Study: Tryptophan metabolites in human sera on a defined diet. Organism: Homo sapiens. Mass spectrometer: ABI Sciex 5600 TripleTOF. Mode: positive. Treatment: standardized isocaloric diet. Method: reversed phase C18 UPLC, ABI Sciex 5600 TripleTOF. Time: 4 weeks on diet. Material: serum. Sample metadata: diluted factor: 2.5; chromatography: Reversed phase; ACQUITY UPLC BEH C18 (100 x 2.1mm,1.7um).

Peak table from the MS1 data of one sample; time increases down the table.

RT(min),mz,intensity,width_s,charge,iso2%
14.87,181.175,1.2e2,16,-,-
14.87,126.972,1.0e2,37,-,-
14.91,451.215,5.4e2,9,-,-
14.91,493.393,4.0e2,21,2,-
14.91,167.158,2.7e2,7,-,-
14.91,313.177,1.9e2,67,-,-
14.91,407.286,1.7e2,14,-,-
14.91,217.203,1.5e2,11,-,-
14.91,482.903,1.4e2,14,-,-
14.91,409.816,1.4e2,18,-,-
14.91,461.384,1.3e2,11,-,-
14.91,97.072,7.7e1,23,-,-
14.95,283.254,5.6e2,9,-,-
14.95,313.306,1.5e2,16,-,-
14.95,241.277,9.4e1,48,-,-
14.95,123.092,8.1e1,18,-,-
14.95,213.132,6.6e1,18,-,-
14.95,400.382,5.9e1,41,-,-
14.95,173.171,4.7e1,18,-,-
14.99,368.261,5.2e2,14,-,-
14.99,294.274,2.6e2,18,-,-
15.03,125.106,5.5e2,9,-,-
15.03,479.893,3.1e2,16,2,-
15.03,383.361,2.0e2,32,-,-
15.03,425.328,1.9e2,12,-,-
15.03,323.292,1.9e2,34,-,-
15.03,485.697,1.7e2,21,-,-
15.03,402.816,1.6e2,48,-,-
15.03,349.222,1.5e2,122,-,-
15.03,305.280,1.4e2,25,-,-
15.03,483.708,1.3e2,18,-,-
15.03,405.337,1.2e2,69,-,-
15.03,419.797,1.1e2,41,-,-
15.03,472.381,1.1e2,14,-,-
15.03,414.820,9.1e1,57,-,-
15.03,355.145,8.7e1,14,-,-
15.03,103.963,6.4e1,32,-,-
15.03,84.965,6.0e1,28,-,-
15.07,469.030,1.4e2,18,-,-
15.07,471.880,1.1e2,16,-,-
15.07,499.434,9.9e1,21,-,-
15.07,406.887,9.6e1,46,-,-
15.07,439.342,8.7e1,18,-,-
15.10,185.134,4.3e2,14,-,-
15.10,139.124,2.8e2,18,-,-
15.10,123.127,2.1e2,14,-,-
15.10,338.379,2.0e2,120,-,-
15.10,361.207,1.6e2,48,-,-
15.10,341.344,1.6e2,16,-,-
15.10,378.369,1.6e2,39,2,-
15.10,420.301,1.4e2,14,2,-
15.10,221.175,1.2e2,67,-,-
15.10,370.357,1.2e2,18,-,-
15.10,358.343,9.9e1,23,-,-
15.10,397.801,9.0e1,23,-,-
15.10,118.132,8.8e1,37,-,-
15.10,372.354,8.3e1,16,-,-
15.10,143.972,7.9e1,51,-,-
15.10,295.184,7.5e1,32,-,-
15.10,234.116,7.4e1,16,-,-
15.10,372.145,6.0e1,21,-,-
15.14,460.356,5.8e2,11,2,-
15.14,449.360,3.1e2,11,-,-
15.14,470.688,2.7e2,16,-,-
15.14,457.874,2.4e2,14,-,-
15.14,243.237,1.3e2,46,-,-
15.14,282.313,1.0e2,21,-,-
15.14,279.123,8.6e1,37,-,-
15.14,403.401,8.1e1,16,-,-
15.18,295.259,2.3e2,9,-,-
15.18,391.381,1.6e2,9,-,-
15.18,456.008,1.0e2,25,-,-
15.18,310.272,1.0e2,14,-,-
15.18,438.369,8.4e1,16,-,-
15.18,94.072,7.0e1,32,-,-
15.18,235.193,6.9e1,28,-,-
15.22,441.340,4.0e2,14,-,-
15.22,284.292,2.8e2,16,-,-
15.22,463.358,2.2e2,11,-,-
15.22,487.392,2.1e2,21,-,-
15.22,261.249,2.0e2,16,-,-
15.22,431.401,1.7e2,18,-,-
15.22,375.293,1.5e2,9,-,-
15.22,429.375,1.5e2,16,-,-
15.22,311.217,1.4e2,28,-,-
15.22,439.391,1.2e2,21,-,-
15.26,164.120,4.9e2,11,-,-
15.26,119.096,2.7e2,14,-,-
15.26,81.075,1.9e2,16,-,-
15.26,111.090,1.8e2,14,-,-
15.30,228.222,1.3e2,16,-,-
15.30,361.313,9.6e1,28,-,-
15.33,227.224,3.6e2,12,-,-
15.33,311.247,3.5e2,16,-,-
15.33,174.649,3.3e2,18,-,-
15.33,416.361,3.0e2,14,-,-
15.33,229.166,2.5e2,18,-,-
15.33,438.339,1.8e2,28,-,-
15.33,461.374,1.6e2,51,-,-
15.33,226.238,1.2e2,18,-,-
15.33,299.289,9.0e1,25,-,-
15.33,249.209,8.3e1,14,-,-
15.33,270.308,7.0e1,23,-,-
15.33,383.862,6.4e1,32,-,-
15.41,315.209,5.6e2,14,-,-
15.41,331.299,3.3e2,14,-,-
15.45,447.397,6.4e2,21,-,-
15.45,111.126,1.7e2,16,-,-
15.45,485.379,1.6e2,21,-,-
15.45,427.349,1.5e2,14,-,-
15.45,405.422,1.4e2,18,-,-
15.45,469.378,1.1e2,34,-,-
15.45,373.313,8.3e1,51,-,-
15.45,326.412,5.6e1,14,-,-
15.49,223.190,4.0e2,18,-,-
15.49,402.814,1.8e2,16,-,-
15.49,380.290,1.2e2,18,-,-
15.49,412.316,1.1e2,41,-,-
15.49,344.318,1.0e2,18,-,-
15.49,257.275,6.6e1,28,-,-
15.49,193.141,6.5e1,23,-,-
15.53,277.243,3.5e2,11,-,-
15.53,479.390,3.0e2,16,-,-
15.53,423.388,2.0e2,11,-,-
15.53,159.151,1.8e2,9,-,-
15.53,401.386,1.6e2,18,-,-
15.53,490.403,1.5e2,18,-,-
15.53,367.375,1.5e2,21,-,-
15.53,392.379,1.3e2,51,-,-
15.53,341.341,1.2e2,18,-,-
15.53,372.144,9.8e1,21,-,-
15.53,490.372,8.5e1,11,-,-
15.53,359.334,6.7e1,32,-,-
15.56,341.214,2.7e2,25,-,-
15.56,435.320,2.2e2,14,-,-
15.56,378.368,1.7e2,57,-,-
15.56,379.323,1.3e2,16,-,-
15.56,337.313,8.8e1,18,-,-
15.56,371.270,7.7e1,14,-,-
15.56,53.847,7.2e1,136,-,-
15.56,335.254,7.0e1,16,-,-
15.56,188.073,6.6e1,25,-,-
15.56,215.149,5.4e1,23,-,-
15.56,363.288,5.1e1,11,-,-
15.60,421.305,3.7e2,9,-,-
15.60,468.440,3.5e2,9,-,-
15.60,463.385,2.4e2,32,-,-
15.60,449.414,2.1e2,18,-,-
15.60,471.394,1.3e2,30,-,-
15.60,295.258,1.2e2,30,-,-
15.60,327.240,1.1e2,23,-,-
15.60,293.237,9.1e1,74,-,-
15.60,325.329,8.5e1,12,-,-
15.60,295.183,6.9e1,14,-,-
15.60,167.049,5.9e1,34,-,-
15.64,407.392,3.2e2,101,-,-
15.64,391.880,1.5e2,55,2,-
15.64,336.214,1.1e2,18,-,-
15.68,195.194,6.1e2,11,-,-
15.68,181.176,5.5e2,14,1,-
15.68,339.220,5.4e2,21,1,36
15.68,321.276,5.2e2,9,-,-
15.68,143.119,5.2e2,14,-,-
15.68,241.241,4.6e2,14,-,-
15.68,305.277,4.5e2,18,-,-
15.68,163.163,4.5e2,14,-,-
15.68,153.141,4.4e2,14,-,-
15.68,401.335,4.2e2,7,-,-
15.68,177.180,4.0e2,16,-,-
15.68,327.262,3.9e2,23,-,-
15.68,415.320,3.9e2,25,-,-
15.68,149.146,3.4e2,16,-,-
15.68,129.102,3.4e2,14,-,-
15.68,279.261,3.4e2,25,-,-
15.68,139.124,3.3e2,16,-,-
15.68,487.349,3.2e2,21,-,-
15.68,424.322,2.9e2,30,-,-
15.68,228.223,2.9e2,16,-,-
15.68,261.176,2.7e2,34,-,-
15.68,113.142,2.6e2,18,-,-
15.68,297.310,2.6e2,32,-,-
15.68,127.159,2.5e2,14,-,-
15.68,223.229,2.4e2,14,-,-
15.68,300.177,2.3e2,23,-,-
15.68,141.176,2.2e2,14,-,-
15.68,165.179,2.2e2,16,-,-
15.68,430.427,2.1e2,25,-,-
15.68,395.259,2.1e2,21,-,-
15.68,151.162,2.1e2,16,-,-
15.68,431.400,2.1e2,23,-,-
15.68,324.325,1.9e2,11,-,-
15.68,424.409,1.8e2,12,-,-
15.68,121.111,1.7e2,18,-,-
15.68,85.107,1.7e2,14,-,-
15.68,123.127,1.6e2,16,-,-
15.68,99.124,1.6e2,16,-,-
15.68,205.215,1.5e2,16,-,-
15.68,354.224,1.4e2,21,-,-
15.68,111.090,1.4e2,11,-,-
15.68,185.209,1.4e2,14,-,-
15.68,137.145,1.3e2,21,-,-
15.68,223.264,1.2e2,14,-,-
15.68,443.385,1.0e2,14,-,-
15.68,336.166,1.0e2,28,-,-
15.68,97.072,1.0e2,25,-,-
15.68,425.829,8.8e1,16,-,-
15.68,365.178,8.1e1,32,-,-
15.68,496.399,8.1e1,25,-,-
15.68,189.182,7.5e1,55,-,-
15.68,235.192,7.4e1,28,-,-
15.72,348.325,6.5e2,11,-,-
15.72,326.341,5.7e2,9,-,-
15.72,167.159,5.2e2,16,-,-
15.72,191.198,3.8e2,18,-,-
15.72,321.246,3.5e2,21,-,-
15.72,199.225,3.5e2,14,-,-
15.72,135.129,3.0e2,18,-,-
15.72,308.327,2.5e2,21,-,-
15.72,155.193,2.0e2,16,-,-
15.72,115.084,1.6e2,21,-,-
15.72,169.212,1.6e2,14,-,-
15.72,393.375,1.4e2,30,-,-
15.72,346.298,1.4e2,9,-,-
15.72,178.182,1.2e2,12,-,-
15.72,364.853,1.1e2,44,-,-
15.72,81.076,1.1e2,14,-,-
15.72,365.308,1.0e2,32,-,-
15.72,97.109,1.0e2,32,-,-
15.72,255.225,1.0e2,18,-,-
15.72,277.246,9.8e1,25,-,-
15.72,107.094,9.1e1,23,-,-
15.72,358.345,8.1e1,41,-,-
15.72,486.900,7.9e1,23,-,-
15.72,123.091,6.1e1,46,-,-
15.76,433.417,4.7e2,14,-,-
15.76,447.434,1.9e2,23,-,-
15.76,125.142,9.5e1,14,-,-
15.76,323.290,9.1e1,21,-,-
15.79,451.428,3.3e2,14,1,-
15.79,393.131,2.5e2,9,-,-
15.79,493.168,2.5e2,9,-,-
15.79,224.224,1.5e2,34,-,-
15.79,54.036,9.5e1,21,-,-
15.79,489.881,7.6e1,18,-,-
15.79,335.260,4.8e1,14,-,-
15.83,393.339,2.1e2,71,-,-
15.83,403.401,1.4e2,34,-,-
15.83,442.351,1.4e2,34,-,-
15.83,463.397,1.3e2,28,-,-
15.83,307.294,9.9e1,16,-,-
15.83,289.224,7.6e1,16,-,-
15.83,496.392,6.9e1,18,-,-
15.87,285.308,5.7e2,21,1,-
15.87,341.304,5.3e2,9,-,-
15.87,384.868,3.5e2,18,-,-
15.87,297.273,2.9e2,9,-,-
15.87,423.301,1.8e2,18,-,-
15.87,337.269,1.4e2,28,-,-
15.87,267.294,1.3e2,16,-,-
15.87,421.378,9.4e1,21,-,-
15.87,323.258,6.3e1,16,-,-
15.87,323.182,6.1e1,25,-,-
15.87,306.192,5.7e1,32,-,-
15.91,423.315,5.5e2,11,-,-
15.91,487.400,4.1e2,16,-,-
15.91,465.412,2.6e2,14,-,-
15.91,364.349,2.3e2,57,-,-
15.91,383.361,1.6e2,14,2,-
15.91,489.378,1.5e2,28,-,-
15.91,301.175,1.4e2,30,-,-
15.91,445.377,1.4e2,39,-,-
15.91,382.269,1.1e2,30,-,-
15.91,331.244,1.1e2,14,-,-
15.91,397.272,1.1e2,16,-,-
15.91,329.277,9.0e1,16,-,-
15.91,355.149,7.2e1,37,-,-
15.91,345.318,6.9e1,12,-,-
15.95,371.359,2.1e2,34,-,-
15.95,235.230,2.0e2,7,-,-
15.95,156.153,1.2e2,32,-,-
15.95,467.425,1.1e2,18,-,-
15.95,179.159,6.5e1,18,-,-
15.99,420.366,9.2e1,62,-,-
16.02,399.266,4.0e2,7,-,-
16.02,279.411,2.5e2,18,-,-
16.02,406.384,2.0e2,115,2,-
16.02,184.188,1.9e2,16,-,-
16.02,170.170,1.6e2,14,-,-
16.02,367.338,1.2e2,55,-,-
16.02,164.159,8.7e1,92,-,-
16.02,196.188,8.5e1,23,-,-
16.02,404.372,7.0e1,21,-,-
16.02,293.169,5.1e1,14,-,-
16.06,445.416,1.9e2,34,-,-
16.06,277.242,1.0e2,16,-,-
16.06,210.206,9.6e1,18,-,-
16.06,405.413,9.5e1,21,-,-
16.06,249.210,7.2e1,14,-,-
16.06,235.156,7.0e1,14,-,-
16.10,341.341,5.0e2,18,1,-
16.10,359.354,4.2e2,21,-,-
16.10,261.169,2.8e2,32,-,-
16.10,159.624,1.5e2,16,-,-
16.10,179.196,1.2e2,30,-,-
16.10,126.972,1.2e2,80,-,-
16.10,94.072,7.5e1,106,-,-
16.10,237.134,7.0e1,16,-,-
16.10,81.076,5.2e1,23,-,-
16.10,391.831,4.8e1,18,-,-
16.14,293.315,5.5e2,9,1,-
16.14,370.853,4.8e2,41,-,-
16.14,108.089,4.2e2,60,-,-
16.14,391.878,4.1e2,11,-,-
16.14,447.397,4.0e2,11,1,-
16.14,489.409,3.7e2,23,1,-
16.14,360.358,3.5e2,11,-,-
16.14,173.095,2.9e2,21,-,-
16.14,332.327,2.8e2,14,-,-
16.14,195.120,2.6e2,37,-,-
16.14,467.363,2.5e2,9,-,-
16.14,239.261,2.1e2,14,-,-
16.14,188.074,2.1e2,11,-,-
16.14,342.818,2.0e2,28,-,-
16.14,341.130,2.0e2,18,-,-
16.14,253.242,1.7e2,16,-,-
16.14,313.180,1.6e2,18,-,-
16.14,194.134,1.6e2,11,-,-
16.14,220.134,1.6e2,14,-,-
16.14,171.116,1.4e2,76,-,-
16.14,175.166,1.3e2,23,-,-
16.14,99.976,1.1e2,67,-,-
16.14,90.514,9.4e1,117,-,-
16.14,234.114,9.3e1,28,-,-
16.14,396.373,9.1e1,14,-,-
16.14,177.180,8.1e1,18,-,-
16.14,151.126,7.5e1,64,-,-
16.14,128.119,6.9e1,21,-,-
16.14,178.175,6.1e1,18,-,-
16.18,391.375,3.5e2,62,-,-
16.18,309.366,1.4e2,16,-,-
16.18,371.203,7.4e1,51,-,-
16.18,213.132,7.2e1,18,-,-
16.18,179.124,5.7e1,23,-,-
16.22,354.292,2.8e2,9,-,-
16.22,450.415,1.8e2,39,-,-
16.22,471.403,1.7e2,16,-,-
16.25,226.204,5.0e2,9,-,-
16.25,198.205,1.5e2,34,-,-
16.25,193.177,8.4e1,23,-,-
16.25,92.044,7.0e1,28,-,-
16.29,449.412,3.2e2,64,-,-
16.29,411.816,1.8e2,32,-,-
16.29,395.414,1.4e2,44,-,-
16.29,279.122,1.1e2,71,-,-
16.29,393.250,8.5e1,23,-,-
16.29,432.405,7.7e1,41,-,-
16.29,262.178,6.7e1,14,-,-
16.33,343.826,3.7e2,23,-,-
16.33,393.375,1.5e2,51,-,-
16.33,399.308,1.5e2,51,-,-
16.33,118.132,1.1e2,48,-,-
16.33,358.332,1.1e2,28,-,-
16.33,273.196,8.4e1,34,-,-
16.33,215.147,8.3e1,37,-,-
16.33,103.964,8.2e1,87,-,-
16.33,88.118,6.1e1,18,-,-
16.33,280.194,5.2e1,16,-,-
16.37,436.390,1.3e2,39,-,-
16.41,333.312,2.0e2,25,-,-
16.41,416.827,1.3e2,51,-,-
16.41,275.193,1.2e2,23,-,-
16.41,199.188,9.0e1,32,-,-
16.41,115.973,6.8e1,28,-,-
16.41,185.133,6.2e1,37,-,-
16.41,187.077,6.1e1,60,-,-
16.41,143.119,5.2e1,25,-,-
16.45,499.384,3.1e2,7,-,-
16.45,403.398,2.8e2,30,-,-
16.45,375.333,1.9e2,16,-,-
16.45,339.223,8.5e1,14,-,-
16.45,355.148,7.4e1,30,-,-
16.45,419.395,7.2e1,37,-,-
16.48,163.126,5.0e2,9,-,-
16.48,181.140,4.3e2,9,-,-
16.48,135.128,3.9e2,9,-,-
16.48,334.308,3.2e2,9,-,-
16.48,165.143,2.0e2,16,-,-
16.48,335.309,1.5e2,44,-,-
16.48,364.799,1.4e2,23,-,-
16.48,147.130,1.3e2,18,-,-
16.48,407.895,1.2e2,67,-,-
16.48,406.835,9.5e1,11,-,-
16.48,367.375,8.6e1,62,-,-
16.48,171.155,7.6e1,9,-,-
16.48,185.171,7.6e1,21,-,-
16.52,488.538,4.9e2,14,1,-
16.52,268.291,3.0e2,7,-,-
16.52,387.299,2.8e2,11,2,-
16.52,247.268,2.6e2,21,-,-
16.52,250.279,2.6e2,11,-,-
